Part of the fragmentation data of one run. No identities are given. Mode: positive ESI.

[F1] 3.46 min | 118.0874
118.086 100
90.947 9
100.036 3

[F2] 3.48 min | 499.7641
334.175 100
249.160 71
260.155 50
132.102 50
243.135 45
242.152 44
86.098 40
277.157 39
372.173 30
498.256 30
258.102 29
102.053 29
497.263 26
221.098 25
136.073 22
266.160 21
240.107 20
469.246 20
371.194 20
175.088 19
241.071 18
212.102 17

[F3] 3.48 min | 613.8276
201.122 100
300.182 44
520.283 33
173.130 29
182.059 24
337.224 21
181.049 20
521.284 20
217.143 19
156.076 18
231.136 18
355.116 18
464.747 17
463.253 16
423.241 16
576.328 16
127.039 16
167.069 16
236.116 16
345.126 16
235.140 15
282.187 15

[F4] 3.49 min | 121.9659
121.967 100
105.072 30
93.069 9

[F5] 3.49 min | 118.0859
118.085 100
99.042 14

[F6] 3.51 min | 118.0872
118.087 100
89.060 16
114.038 10

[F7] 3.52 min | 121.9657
121.966 100
113.967 16

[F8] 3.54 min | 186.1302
186.127 100
163.117 28
181.127 26
75.025 16
128.094 14
145.103 13
145.951 12
84.960 12
163.991 11
168.104 11
127.092 10
159.963 10
162.969 9
167.103 8
181.944 7
163.936 7
149.098 6

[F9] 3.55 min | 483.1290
241.085 100
331.079 88
332.081 60
242.086 59
213.090 48
171.078 40
481.237 37
349.190 32
167.083 28
481.182 27
235.117 25
320.155 24
436.272 23
199.105 22
148.057 22
185.158 22
183.116 21
120.078 20
415.246 20
223.110 19
223.076 19
157.106 19

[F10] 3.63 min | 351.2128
351.209 100
349.194 27
193.123 16
216.066 9
333.197 9
140.067 8
86.096 8
248.105 7
259.112 7
134.988 7
309.079 7
313.123 7
207.097 7
167.016 7
293.152 7
331.111 6
327.154 6
205.085 6
228.170 6
315.178 5
328.171 5
206.124 5

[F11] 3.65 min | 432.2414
293.208 100
294.211 28
409.182 20
226.155 20
89.055 18
339.192 17
91.065 17
173.130 17
215.131 16
177.072 16
300.147 16
182.049 16
201.034 16
223.055 15
417.210 14
247.031 14
233.118 13
278.101 13
349.251 13
369.072 13
221.138 13
408.231 13

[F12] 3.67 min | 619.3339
318.180 100
247.144 100
219.150 67
227.106 51
619.342 24
120.081 21
326.179 20
245.128 19
248.148 16
197.128 15
86.099 15
298.185 14
475.996 13
199.111 12
296.198 11
159.098 11
499.374 10
339.222 10
540.044 10
570.427 10
428.709 10
589.303 10

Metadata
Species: Homo sapiens
Acquired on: maXis
Study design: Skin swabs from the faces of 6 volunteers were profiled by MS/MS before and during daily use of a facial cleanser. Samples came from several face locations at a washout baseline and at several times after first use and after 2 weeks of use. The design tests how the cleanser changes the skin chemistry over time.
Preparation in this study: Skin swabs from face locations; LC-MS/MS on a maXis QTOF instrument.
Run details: treatment: Colgate facial cleanser; material: facial skin swab; time: day 14, 88 hours after use
Title: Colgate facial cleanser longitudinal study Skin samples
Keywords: Facial cleanser, skin, temporal
Accession: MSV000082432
